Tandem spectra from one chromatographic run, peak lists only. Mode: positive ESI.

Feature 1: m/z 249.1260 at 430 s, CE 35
mass/charge|INTENSITY
115.070|0.15
117.076|0.06
118.141|1.00
172.992|0.44
231.131|0.04

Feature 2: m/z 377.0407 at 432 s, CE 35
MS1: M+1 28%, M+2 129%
mass/charge|INTENSITY
308.012|0.30
308.999|1.00

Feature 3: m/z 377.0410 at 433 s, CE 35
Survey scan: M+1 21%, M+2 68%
mass/charge|INTENSITY
308.114|0.38
309.033|1.00

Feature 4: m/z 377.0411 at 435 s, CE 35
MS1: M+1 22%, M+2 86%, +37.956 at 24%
mass/charge|INTENSITY
307.989|0.32
309.015|1.00

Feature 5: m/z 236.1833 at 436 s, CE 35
mass/charge|INTENSITY
123.147|0.05
163.191|0.07
166.194|1.00
176.057|0.77
179.061|0.11
190.125|0.15
191.227|0.17
204.170|0.04
205.863|0.13
218.164|0.87
227.194|0.06

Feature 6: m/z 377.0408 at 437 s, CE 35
mass/charge|INTENSITY
308.000|0.29
308.961|1.00

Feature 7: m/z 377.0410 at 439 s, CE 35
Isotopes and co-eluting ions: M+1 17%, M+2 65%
mass/charge|INTENSITY
308.130|0.42
309.023|1.00

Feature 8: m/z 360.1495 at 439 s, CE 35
mass/charge|INTENSITY
118.151|0.11
127.134|0.09
145.155|0.04
163.049|0.05
180.167|0.05
198.051|0.05
244.028|0.03
245.167|0.04
270.311|0.04
288.839|0.18
297.756|0.04
306.843|0.10
314.219|0.05
324.287|0.28
324.902|1.00
342.392|0.49
343.044|0.22

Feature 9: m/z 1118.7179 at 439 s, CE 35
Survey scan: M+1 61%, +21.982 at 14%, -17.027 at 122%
mass/charge|INTENSITY
736.422|1.00
1050.486|0.44
1058.185|0.13

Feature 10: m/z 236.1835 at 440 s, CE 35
mass/charge|INTENSITY
151.013|0.19
155.964|0.06
166.196|1.00
172.118|0.11
176.093|0.17
199.949|0.10
204.075|0.09
207.939|0.19
218.167|0.73
219.147|0.17

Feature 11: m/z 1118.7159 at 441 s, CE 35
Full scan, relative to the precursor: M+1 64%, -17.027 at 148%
mass/charge|INTENSITY
1008.579|1.00

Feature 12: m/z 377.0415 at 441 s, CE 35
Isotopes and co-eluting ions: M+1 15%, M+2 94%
mass/charge|INTENSITY
307.949|0.33
308.943|1.00

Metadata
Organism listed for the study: Brassica oleracea var. capitata
MS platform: LTQ-FT (Thermo Fisher Scientific)
This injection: tissue: leaf; organism: Brassica oleracea var. capitata; cultivar: Kanpachi
Study: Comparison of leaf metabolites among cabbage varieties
